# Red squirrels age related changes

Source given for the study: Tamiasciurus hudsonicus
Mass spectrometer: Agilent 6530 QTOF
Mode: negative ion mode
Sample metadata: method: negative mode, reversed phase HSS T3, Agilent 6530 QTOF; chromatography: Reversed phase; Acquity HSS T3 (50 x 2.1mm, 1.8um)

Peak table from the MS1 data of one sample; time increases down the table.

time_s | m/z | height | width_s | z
1396 | 904.510 | 1.5e3 | 3 | 1
1396 | 431.195 | 4.0e3 | 4 | 1
1396 | 954.535 | 2.5e3 | 3 | 1
1396 | 888.563 | 2.1e3 | 3 | -
1396 | 730.503 | 1.5e3 | 3 | -
1397 | 412.192 | 4.8e3 | 7 | -
1398 | 583.259 | 8.3e3 | 3 | 1
1398 | 581.241 | 2.9e3 | 4 | -
1398 | 605.238 | 2.7e3 | 3 | 1
1398 | 720.501 | 2.3e3 | 3 | 1
1398 | 345.254 | 2.2e3 | 4 | -
1398 | 691.499 | 7.4e3 | 4 | 1
1398 | 428.181 | 3.6e3 | 3 | 1
1398 | 934.543 | 3.5e3 | 6 | 1
1398 | 681.469 | 1.7e3 | 6 | -
1399 | 482.233 | 6.3e3 | 4 | 1
1399 | 377.267 | 5.8e3 | 3 | 1
1399 | 778.502 | 4.3e3 | 4 | 1
1399 | 359.295 | 3.9e3 | 3 | 1
1399 | 438.208 | 2.6e3 | 4 | -
1399 | 746.515 | 2.2e3 | 2 | -
1399 | 859.549 | 1.9e3 | 13 | -
1399 | 459.216 | 1.8e3 | 3 | -
1399 | 496.216 | 1.6e3 | 3 | 1
1399 | 447.182 | 1.5e3 | 4 | -
1399 | 355.285 | 8.7e3 | 3 | 1
1399 | 311.293 | 8.1e3 | 3 | 1
1399 | 832.531 | 6.5e3 | 12 | 1
1399 | 447.349 | 4.4e3 | 3 | 1
1399 | 856.528 | 4.3e3 | 5 | 1
1399 | 433.234 | 3.5e3 | 4 | -
1400 | 411.384 | 4.8e3 | 3 | 1
1400 | 756.517 | 1.5e3 | 7 | -
1400 | 902.534 | 1.5e3 | 11 | -
1401 | 858.542 | 3.8e3 | 12 | -
1402 | 845.574 | 8.9e3 | 10 | -
1402 | 860.558 | 2.5e3 | 15 | -
1402 | 435.349 | 3.5e3 | 4 | 1
1402 | 134.864 | 2.8e3 | 48 | -
1402 | 936.559 | 2.6e3 | 11 | -
1403 | 869.577 | 6.4e3 | 9 | -
1403 | 515.409 | 6.2e3 | 3 | 1
1403 | 163.898 | 6.1e3 | 6 | -
1403 | 129.936 | 5.8e3 | 5 | -
1403 | 323.296 | 3.8e3 | 4 | 1
1403 | 648.378 | 3.7e3 | 4 | -
1403 | 644.344 | 3.2e3 | 4 | 1
1403 | 297.279 | 3.2e3 | 4 | -
1403 | 628.347 | 2.7e3 | 4 | -
1403 | 255.233 | 2.6e3 | 4 | -
1403 | 662.380 | 2.5e3 | 3 | -
1403 | 604.345 | 2.3e3 | 4 | 1
1403 | 656.375 | 2.2e3 | 9 | -
1403 | 646.359 | 2.2e3 | 4 | 1
1403 | 470.225 | 1.7e3 | 4 | -
1403 | 654.369 | 1.6e3 | 4 | -
1403 | 580.342 | 1.5e3 | 5 | -
1403 | 471.328 | 1.5e3 | 3 | -
1403 | 523.435 | 1.1e4 | 3 | 1
1403 | 690.414 | 9.5e3 | 3 | 1
1403 | 589.450 | 8.4e3 | 3 | 1
1403 | 453.395 | 8.2e3 | 3 | 1
1403 | 571.437 | 7.7e3 | 3 | 1
1403 | 519.405 | 7.7e3 | 3 | -
1403 | 702.417 | 6.5e3 | 4 | 1
1403 | 565.449 | 6.3e3 | 3 | -
1403 | 630.360 | 6.3e3 | 4 | 1
1403 | 676.408 | 6.1e3 | 5 | 1
1403 | 495.405 | 6.0e3 | 3 | 1
1403 | 700.404 | 5.8e3 | 3 | 1
1403 | 527.411 | 5.5e3 | 3 | 1
1403 | 475.379 | 5.5e3 | 3 | 1
1403 | 545.421 | 5.1e3 | 3 | 1
1403 | 451.380 | 5.1e3 | 3 | 1
1403 | 499.378 | 5.1e3 | 3 | 1
1403 | 425.399 | 4.7e3 | 3 | 1
1403 | 517.395 | 4.5e3 | 3 | 1
1403 | 277.145 | 4.4e3 | 4 | 1
1403 | 674.411 | 4.0e3 | 4 | -
1403 | 119.036 | 3.8e3 | 8 | -
1403 | 621.505 | 3.7e3 | 3 | 1
1403 | 716.402 | 3.2e3 | 4 | -
1403 | 525.403 | 3.2e3 | 3 | -
1403 | 461.371 | 3.1e3 | 3 | 1
1403 | 132.868 | 3.1e3 | 62 | -
1403 | 465.393 | 3.0e3 | 3 | -
1403 | 659.386 | 3.0e3 | 3 | 1
1403 | 530.429 | 3.0e3 | 2 | -
1403 | 672.401 | 2.9e3 | 4 | -
1403 | 686.397 | 2.8e3 | 3 | -
1403 | 675.423 | 2.6e3 | 4 | -
1403 | 650.392 | 2.6e3 | 3 | -
1403 | 780.520 | 2.4e3 | 4 | 1
1403 | 563.441 | 2.3e3 | 3 | -
1403 | 802.560 | 2.3e3 | 3 | 1
1403 | 714.390 | 2.3e3 | 3 | 1
1403 | 754.506 | 2.3e3 | 4 | 1
1403 | 489.390 | 2.2e3 | 3 | -
1403 | 601.479 | 2.2e3 | 4 | -
1403 | 632.369 | 2.2e3 | 4 | -
